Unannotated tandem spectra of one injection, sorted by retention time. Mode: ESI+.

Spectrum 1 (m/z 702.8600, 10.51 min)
158.960 31
216.928 9
217.927 11
226.951 100
227.018 13
228.954 9
229.767 9
233.116 9
255.061 9
275.204 8
294.940 24
343.270 10
343.864 10
362.279 8
362.926 20
375.195 9
393.303 9
417.222 9
426.134 11
437.179 10
458.249 11
495.596 8

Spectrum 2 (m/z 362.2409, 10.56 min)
90.977 7
137.112 8
148.109 8
150.126 6
156.956 6
158.963 23
158.985 4
159.970 6
161.107 5
179.143 8
212.044 5
213.170 6
226.954 13
230.058 17
232.074 6
240.054 11
289.234 6
307.227 5
317.167 7
322.024 6
344.225 8
362.240 100

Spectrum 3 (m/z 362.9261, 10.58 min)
90.975 13
102.952 21
104.965 18
104.988 13
106.958 20
123.115 27
158.965 100
159.966 27
160.973 33
161.011 25
169.087 23
176.967 15
179.165 15
198.079 11
226.953 29
230.054 46
232.062 35
240.052 31
303.187 27
324.353 19
335.220 16
361.241 16

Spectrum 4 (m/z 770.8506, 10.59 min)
150.133 17
158.965 19
216.923 13
226.951 100
227.952 18
243.943 19
265.966 13
284.905 13
294.937 27
295.961 17
333.960 13
345.171 15
362.924 39
364.950 15
401.857 13
430.913 23
432.927 13
494.574 13
498.930 14
502.874 13
563.934 14
703.448 13

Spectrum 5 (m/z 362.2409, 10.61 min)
90.973 6
124.091 6
139.989 3
158.098 5
158.964 29
159.176 3
159.206 5
179.147 7
209.075 5
215.025 6
225.016 7
226.955 14
230.060 5
232.056 12
242.054 5
249.105 6
284.166 4
295.221 4
346.170 7
359.416 2
360.190 4
362.240 100

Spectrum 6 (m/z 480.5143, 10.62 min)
125.095 6
152.034 9
158.965 9
163.119 9
200.952 9
216.923 8
242.286 8
263.098 6
269.136 6
274.141 6
293.204 8
345.241 7
357.149 6
368.395 5
393.223 6
411.331 7
415.138 6
421.271 8
422.207 4
461.358 5
476.936 4
480.513 100

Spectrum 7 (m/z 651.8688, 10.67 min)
120.985 13
134.017 14
200.955 14
212.094 14
226.951 100
243.945 27
244.977 16
244.998 14
270.974 19
274.165 15
280.108 19
294.940 19
310.943 17
312.831 16
314.876 16
336.928 14
362.922 24
375.774 14
451.259 14
488.898 14
508.837 16
649.454 14

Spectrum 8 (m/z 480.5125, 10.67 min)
150.129 8
158.971 8
188.974 8
200.942 12
221.088 15
226.248 10
226.958 10
242.283 7
242.941 12
244.930 9
256.262 13
257.282 9
276.129 13
283.107 8
301.140 8
302.858 13
303.233 9
323.254 9
419.188 7
435.237 12
478.429 7
480.513 100

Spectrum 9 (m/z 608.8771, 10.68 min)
136.047 15
140.046 13
158.031 13
158.960 11
194.031 12
199.963 12
200.953 100
213.962 15
226.953 47
251.168 11
265.970 11
269.987 12
270.974 19
306.890 12
309.101 14
320.867 15
336.924 14
336.938 12
337.930 21
373.010 16
392.176 12
588.803 14

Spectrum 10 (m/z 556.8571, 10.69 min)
136.110 27
148.937 25
158.966 100
176.066 27
185.083 33
200.953 65
216.922 88
218.919 33
226.954 80
231.040 24
264.265 24
277.182 29
281.102 24
295.158 23
315.300 32
321.871 26
335.221 29
433.194 30
457.253 33
515.364 35
554.355 34
555.306 52

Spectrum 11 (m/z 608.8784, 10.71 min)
108.081 7
158.970 6
200.953 100
216.917 7
226.954 11
243.947 5
252.876 7
268.941 8
270.976 6
307.179 7
315.172 6
320.844 6
328.900 5
336.926 22
351.187 6
363.170 7
399.174 6
407.278 8
437.245 7
522.831 6
572.493 6
606.903 8

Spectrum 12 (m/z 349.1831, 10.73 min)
90.979 7
123.082 7
132.980 5
147.009 7
148.044 7
151.128 5
153.195 6
158.963 5
160.091 6
163.112 5
179.144 6
193.003 7
209.090 6
226.051 5
230.069 5
231.069 5
240.049 6
259.123 5
293.130 5
304.190 5
324.131 6
349.183 100

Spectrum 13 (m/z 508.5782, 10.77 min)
158.965 14
165.050 9
219.915 8
226.947 12
229.044 12
236.143 11
237.108 10
242.284 15
243.285 12
259.162 15
270.315 14
310.930 10
372.161 10
373.963 9
386.282 9
426.801 11
473.411 12
506.301 12
506.556 11
506.586 9
506.812 15
508.584 100

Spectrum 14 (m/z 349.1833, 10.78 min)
109.099 14
137.070 12
165.149 13
179.145 18
213.004 11
269.263 12
277.141 7
307.143 7
345.829 12
349.184 100

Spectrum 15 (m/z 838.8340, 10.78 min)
173.070 13
186.995 13
200.949 11
226.950 100
227.953 13
294.942 42
298.025 11
323.185 14
359.194 11
362.926 64
363.939 36
420.883 13
429.980 12
430.912 38
431.896 12
432.931 11
478.841 16
498.900 23
499.906 24
587.015 13
640.803 12
666.831 11

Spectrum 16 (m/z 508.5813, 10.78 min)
107.965 9
158.963 14
209.081 9
210.083 6
216.923 10
217.944 11
226.955 7
227.192 8
237.110 11
238.958 11
242.292 7
277.164 6
302.165 8
349.190 8
373.219 8
391.256 10
394.107 7
463.301 8
473.236 11
502.173 6
502.718 6
508.579 100

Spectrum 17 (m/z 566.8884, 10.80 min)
90.976 9
158.963 100
161.051 8
184.062 8
194.131 8
200.942 8
218.916 8
226.949 82
227.035 8
227.953 8
228.955 9
235.127 7
294.857 7
294.940 10
295.945 8
328.893 7
362.920 7
379.150 7
380.116 7
394.303 9
564.337 7
565.378 10

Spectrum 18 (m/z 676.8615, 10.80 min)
200.948 80
201.953 17
203.066 12
226.950 21
270.970 12
336.924 100
337.050 12
337.943 13
338.963 15
362.917 18
404.909 44
405.983 13
407.890 14
408.481 12
430.902 23
446.954 13
447.913 13
469.915 16
472.907 50
473.818 15
540.879 17
608.886 13

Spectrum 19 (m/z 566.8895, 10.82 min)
90.972 11
127.034 6
158.963 48
160.965 5
192.914 5
200.954 5
226.950 100
226.987 8
227.958 6
229.283 5
231.098 5
262.961 8
292.865 5
293.091 5
293.864 5
294.868 7
294.939 11
303.071 5
347.180 8
362.921 6
396.202 6
433.186 5

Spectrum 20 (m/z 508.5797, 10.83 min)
118.082 7
129.052 8
205.074 14
218.922 9
226.952 9
230.938 12
233.909 9
265.144 7
268.306 12
303.062 13
337.149 9
359.290 11
371.162 8
373.160 10
374.407 7
391.211 10
394.296 8
444.249 10
505.347 8
506.278 8
506.556 8
508.578 100

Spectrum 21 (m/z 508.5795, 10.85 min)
174.957 8
176.908 7
177.086 12
226.949 13
235.913 10
242.292 8
244.257 7
262.901 10
272.319 7
277.134 7
284.323 7
301.211 7
334.204 8
343.243 8
350.974 9
371.170 9
447.236 8
449.209 7
468.796 9
474.362 8
493.170 8
508.579 100

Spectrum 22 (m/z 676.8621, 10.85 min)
158.961 28
194.132 12
197.975 18
200.953 100
216.914 12
226.949 39
265.968 12
268.941 16
294.944 16
336.930 70
366.933 12
375.931 13
401.941 16
404.927 15
412.858 14
474.887 13
517.885 13
520.874 13
537.815 13
656.429 13
673.497 13
674.551 16

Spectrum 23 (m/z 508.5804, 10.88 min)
90.978 6
107.965 12
122.051 7
149.131 8
200.950 8
216.917 8
218.913 8
222.118 9
238.906 6
239.969 7
243.288 6
243.947 9
268.161 7
270.313 7
325.106 9
335.206 6
371.158 7
441.266 6
447.365 8
467.040 7
489.312 7
508.580 100

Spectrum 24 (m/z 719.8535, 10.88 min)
158.965 18
174.953 16
200.957 17
226.948 100
227.957 13
243.943 38
267.110 17
280.898 15
294.953 24
305.256 17
309.041 21
310.917 15
311.925 28
312.057 13
378.909 13
379.839 19
379.914 23
394.870 17
413.284 15
461.047 18
532.839 16
665.569 13

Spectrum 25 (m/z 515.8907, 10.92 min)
107.966 21
108.946 19
135.113 16
158.963 100
160.966 20
173.083 18
175.953 22
176.110 20
232.927 21
241.228 20
243.943 27
244.976 22
245.107 17
259.121 19
379.215 17
381.182 17
389.366 19
440.351 17
450.747 21
513.350 17
513.412 19
513.449 17

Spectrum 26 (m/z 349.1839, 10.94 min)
127.994 10
128.951 13
164.140 11
174.132 11
232.053 9
257.068 12
274.231 10
275.197 13
294.163 8
331.184 4
347.178 12
349.184 100

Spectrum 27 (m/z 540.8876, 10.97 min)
129.988 6
132.994 8
135.008 7
150.978 6
158.962 17
183.062 6
198.999 7
200.952 100
216.949 6
226.952 17
237.110 6
243.086 7
249.133 7
270.032 6
293.167 7
294.935 6
302.145 6
310.000 6
357.157 6
367.166 6
407.274 6
536.857 7

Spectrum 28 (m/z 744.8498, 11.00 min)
158.964 10
200.951 100
226.950 34
266.966 9
268.931 21
268.963 12
294.941 19
336.924 52
340.069 9
362.934 11
391.347 9
402.117 11
404.914 35
405.915 9
446.915 9
516.904 11
588.840 11
687.641 10
694.840 11
728.820 14
741.598 11
742.980 11

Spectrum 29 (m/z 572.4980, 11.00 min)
150.126 9
151.035 10
158.962 11
186.887 11
200.955 12
216.926 16
223.131 9
226.956 17
231.030 9
235.910 10
243.940 9
252.866 9
301.088 10
319.173 10
322.900 11
336.924 11
371.177 11
378.905 10
411.259 9
529.422 10
569.316 9
572.501 100

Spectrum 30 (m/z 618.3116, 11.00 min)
120.989 22
144.925 20
153.015 17
158.961 23
200.955 25
226.950 23
243.934 16
249.143 18
280.895 23
304.964 15
333.065 24
335.078 21
345.885 19
439.278 18
446.919 17
481.306 18
521.222 100
522.230 34
523.223 91
524.230 19
551.316 18
615.534 18

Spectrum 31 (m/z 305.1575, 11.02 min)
91.056 12
121.103 13
138.093 15
212.241 21
214.824 6
273.138 15
278.137 9
303.181 13
305.158 100

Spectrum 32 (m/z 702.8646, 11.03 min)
158.963 15
190.927 7
226.952 100
226.991 14
228.953 8
232.918 6
244.948 6
257.036 7
267.982 7
273.111 7
280.895 7
294.939 17
295.951 10
353.260 8
362.923 24
369.887 7
429.176 6
430.847 7
431.922 11
432.928 6
504.912 10
630.564 6

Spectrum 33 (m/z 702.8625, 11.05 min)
90.978 5
124.049 6
158.964 26
226.191 9
226.950 100
227.072 7
227.948 5
228.952 7
229.005 7
294.940 31
295.958 5
343.166 6
362.248 5
362.928 29
363.063 5
393.291 7
400.893 5
420.884 7
424.956 8
430.913 8
437.886 5
551.106 5

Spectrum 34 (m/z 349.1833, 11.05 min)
143.999 15
153.047 11
154.963 11
170.083 9
230.066 11
231.063 8
295.150 9
349.183 100

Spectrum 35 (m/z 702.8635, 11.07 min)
158.965 21
200.950 13
208.236 5
216.922 5
226.952 100
227.955 6
243.942 10
268.927 5
285.920 5
294.939 28
332.224 5
339.985 6
362.925 22
430.913 8
432.882 5
435.939 7
448.890 5
463.889 5
596.329 6
613.544 6
665.450 5
701.323 5

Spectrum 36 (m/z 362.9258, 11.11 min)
90.976 27
123.080 18
151.073 17
158.964 100
177.085 24
179.144 18
200.139 16
215.033 22
226.951 42
227.026 19
230.056 33
231.050 17
232.060 22
240.058 38
277.141 24
303.186 16
305.189 18
331.252 16
344.227 21
349.040 19
361.217 17
361.255 21

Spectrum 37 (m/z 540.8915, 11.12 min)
129.987 12
135.002 10
158.965 14
177.011 13
184.881 11
200.950 100
201.951 22
227.951 13
252.878 11
264.937 12
265.968 11
268.193 13
268.966 11
277.134 13
292.869 9
293.217 15
360.866 10
371.241 12
379.923 9
415.880 8
422.353 10
499.367 12

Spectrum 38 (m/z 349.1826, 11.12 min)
179.064 12
220.998 13
228.035 14
253.093 5
289.206 11
349.183 100

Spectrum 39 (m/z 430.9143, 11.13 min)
90.972 16
90.988 10
135.002 7
150.133 7
158.077 4
158.963 100
159.183 13
161.018 10
179.000 8
184.973 6
185.127 9
221.131 6
226.949 24
227.942 7
230.055 10
243.119 8
341.192 7
362.251 8
428.333 6
429.215 5
429.304 8

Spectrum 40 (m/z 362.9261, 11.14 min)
90.977 21
121.100 20
123.075 20
142.061 16
150.125 25
158.964 100
179.138 15
180.925 24
226.951 14
227.017 15
230.055 14
232.055 10
240.183 8
241.818 9
242.050 16
249.107 17
293.114 15
358.299 16
360.367 17
361.168 15
361.229 16

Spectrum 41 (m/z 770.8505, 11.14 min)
150.131 18
158.963 33
184.073 65
226.951 100
227.951 24
294.944 38
322.130 16
345.273 15
353.056 15
362.925 82
363.927 15
393.309 15
415.839 17
416.880 17
430.910 88
573.862 16
625.031 20
666.824 18
702.844 15
709.826 15
730.854 17
767.334 17

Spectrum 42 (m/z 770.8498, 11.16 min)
158.963 14
184.074 40
226.952 100
227.948 9
251.154 9
270.968 8
294.938 15
295.930 8
319.230 8
354.907 9
362.925 38
364.935 10
426.862 9
430.913 32
478.833 9
498.905 11
499.898 8
519.173 8
526.331 8
537.419 9
615.981 8
625.861 9

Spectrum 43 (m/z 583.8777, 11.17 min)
106.948 14
107.967 26
143.040 15
158.966 27
174.935 13
174.960 12
203.144 19
226.951 100
230.930 16
243.936 26
244.951 15
244.986 16
252.876 14
256.965 14
294.200 12
294.953 15
313.091 13
320.856 12
364.391 15
366.907 12
581.354 13
581.412 13

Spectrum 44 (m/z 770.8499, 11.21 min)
150.127 17
158.964 11
179.176 9
181.048 15
184.073 30
200.959 15
226.952 100
242.924 10
287.189 8
294.937 16
305.238 9
362.928 42
363.992 10
429.871 10
430.909 24
431.926 9
432.963 8
433.295 8
460.840 8
498.891 8
566.866 8
573.839 11

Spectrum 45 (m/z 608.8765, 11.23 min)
158.965 6
184.885 8
197.975 7
200.216 7
200.953 100
203.079 8
216.932 7
226.952 11
227.952 6
252.968 6
265.968 14
310.940 7
336.922 13
353.267 6
375.932 7
378.916 6
393.299 8
403.119 7
404.919 7
539.345 6
605.433 8
606.424 6

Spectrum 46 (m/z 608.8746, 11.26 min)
200.952 100
226.952 9
237.135 9
243.941 12
249.112 7
261.188 7
265.967 8
266.993 8
268.938 11
269.033 9
270.985 9
294.936 8
309.156 8
310.919 10
321.175 7
336.016 9
336.925 25
430.910 9
443.229 12
449.283 8
535.462 9
605.395 8

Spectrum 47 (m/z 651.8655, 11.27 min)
107.970 12
135.000 11
158.959 21
176.943 13
200.950 16
226.953 100
242.937 16
243.944 34
294.940 23
307.162 13
315.188 11
337.919 11
355.092 13
371.155 13
394.895 12
404.912 11
410.482 11
447.139 11
457.351 11
490.938 11
530.885 11
650.327 12

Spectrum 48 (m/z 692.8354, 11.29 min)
158.959 15
200.953 40
201.963 15
216.919 46
217.950 19
218.920 30
226.952 100
227.955 14
264.929 16
283.010 12
336.939 15
352.902 12
353.118 13
353.915 33
362.922 15
404.924 14
407.294 12
410.848 16
473.450 14
540.349 13
560.462 12
564.413 14

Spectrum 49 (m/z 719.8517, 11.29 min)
158.975 23
200.953 19
226.952 100
227.961 14
242.934 15
243.939 32
294.945 13
310.918 22
311.930 19
313.831 13
360.324 15
362.921 18
378.909 22
379.925 13
381.051 16
443.879 13
446.893 13
447.901 16
451.165 14
472.900 13
472.952 13
508.591 17

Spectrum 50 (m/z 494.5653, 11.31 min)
135.005 12
137.059 12
149.021 10
158.961 8
166.028 7
209.082 10
216.924 7
223.096 11
270.317 13
316.800 9
319.814 10
329.196 10
347.068 8
350.960 9
357.158 13
362.238 8
363.796 8
463.187 9
479.231 12
492.319 13
492.531 9
494.567 100

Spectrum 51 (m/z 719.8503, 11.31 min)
132.984 19
158.960 16
193.103 17
216.921 20
226.951 100
242.928 16
242.972 19
243.938 29
244.979 15
298.917 15
314.071 15
354.889 15
362.916 15
371.144 15
379.923 17
388.880 19
404.910 25
409.764 17
498.908 17
507.389 18
515.020 16
704.496 16

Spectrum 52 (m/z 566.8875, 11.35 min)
90.978 7
158.964 42
197.978 4
200.957 5
219.133 5
224.933 4
226.951 100
227.957 12
243.943 4
278.933 5
282.277 8
294.938 12
362.926 8
428.887 7
507.204 4
564.387 5
565.325 4

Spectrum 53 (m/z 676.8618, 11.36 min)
150.124 13
200.951 67
226.952 31
265.964 19
270.970 15
319.219 17
320.198 14
333.964 22
336.926 100
337.936 13
352.146 13
362.920 20
367.174 14
404.907 46
413.174 15
460.269 14
472.900 58
474.948 15
517.465 14
540.875 14
540.910 15
635.505 16

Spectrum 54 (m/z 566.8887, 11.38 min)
91.977 7
109.105 11
158.965 59
174.952 5
198.956 6
226.949 100
227.954 7
228.954 7
230.929 6
243.939 5
257.197 6
269.991 7
294.937 12
298.925 6
299.000 10
309.112 7
315.906 5
348.059 5
362.917 10
402.223 6
476.222 5
564.267 6

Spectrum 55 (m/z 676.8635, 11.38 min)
135.013 11
175.120 11
200.952 100
201.961 11
203.001 8
204.066 12
226.948 9
268.934 12
270.979 11
295.935 13
331.103 10
333.087 10
336.926 17
336.966 8
337.927 10
338.927 9
362.936 15
393.289 10
404.929 10
434.899 10
557.522 10
673.588 9

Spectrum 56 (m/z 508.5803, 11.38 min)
107.971 17
158.959 14
181.082 10
191.066 15
217.940 12
218.917 11
221.119 11
238.905 7
245.109 10
258.859 12
270.315 11
311.141 9
322.205 11
329.100 11
361.255 10
371.160 12
393.293 10
436.228 9
443.331 9
475.310 13
507.049 9
508.577 100

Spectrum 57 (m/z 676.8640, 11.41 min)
158.959 15
166.122 16
181.086 17
200.953 94
226.948 16
242.926 15
243.937 17
265.961 21
294.941 47
336.925 100
391.319 17
404.914 79
432.323 16
439.160 15
447.895 17
472.897 33
490.910 17
540.873 19
540.903 16
545.272 17
573.873 16
612.834 20

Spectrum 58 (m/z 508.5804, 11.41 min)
107.969 12
177.165 9
218.947 12
256.308 12
267.164 8
270.971 9
284.999 9
303.149 11
304.005 10
333.175 12
336.807 10
374.181 12
379.203 9
379.792 10
441.298 12
441.357 10
448.249 8
456.826 11
462.175 10
505.332 9
506.321 10
508.577 100

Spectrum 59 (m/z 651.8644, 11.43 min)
123.014 16
123.038 19
158.964 26
169.096 17
200.952 17
203.045 22
218.927 16
226.956 100
237.150 17
242.928 19
243.946 43
244.989 20
294.941 19
336.926 30
364.183 23
368.144 17
387.319 20
411.224 17
515.897 20
567.822 16
649.368 19
649.951 20

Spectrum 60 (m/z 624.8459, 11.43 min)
158.963 17
200.951 34
216.920 39
217.082 17
226.950 100
237.107 21
243.941 19
268.944 14
276.930 16
282.893 14
306.921 14
354.979 25
366.351 17
407.194 19
411.200 17
443.841 20
510.325 16
559.262 22
598.890 15
606.796 14
621.418 15
622.416 15

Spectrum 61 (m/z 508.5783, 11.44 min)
107.966 11
140.145 17
158.961 16
163.071 14
167.011 10
197.036 12
200.949 8
226.950 16
267.120 13
351.180 8
371.170 9
385.180 10
387.233 9
394.306 14
408.842 18
422.200 8
432.349 6
449.274 10
505.432 10
506.345 10
506.491 8
508.577 100

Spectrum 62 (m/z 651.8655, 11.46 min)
107.965 17
150.121 12
158.964 27
175.960 13
202.957 14
226.953 100
226.982 12
242.962 13
243.941 75
252.873 17
264.932 16
266.966 13
294.945 18
298.916 13
310.926 30
345.168 14
362.926 17
365.898 20
369.253 18
379.068 14
439.320 16
479.357 13

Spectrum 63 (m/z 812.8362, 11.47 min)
150.127 100
158.970 17
174.945 23
200.957 17
226.953 72
227.949 16
268.944 20
294.940 23
336.930 42
354.896 15
404.914 37
430.920 31
431.918 16
470.962 20
472.894 56
474.831 17
475.130 27
540.888 32
541.885 16
582.987 16
608.879 39
676.852 17

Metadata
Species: Acropora yongei
Mass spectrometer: maXis
This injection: extract: 70% methanol; material: coral tissue extract; method: C18 UPLC, positive ESI, maXis Q-TOF
Data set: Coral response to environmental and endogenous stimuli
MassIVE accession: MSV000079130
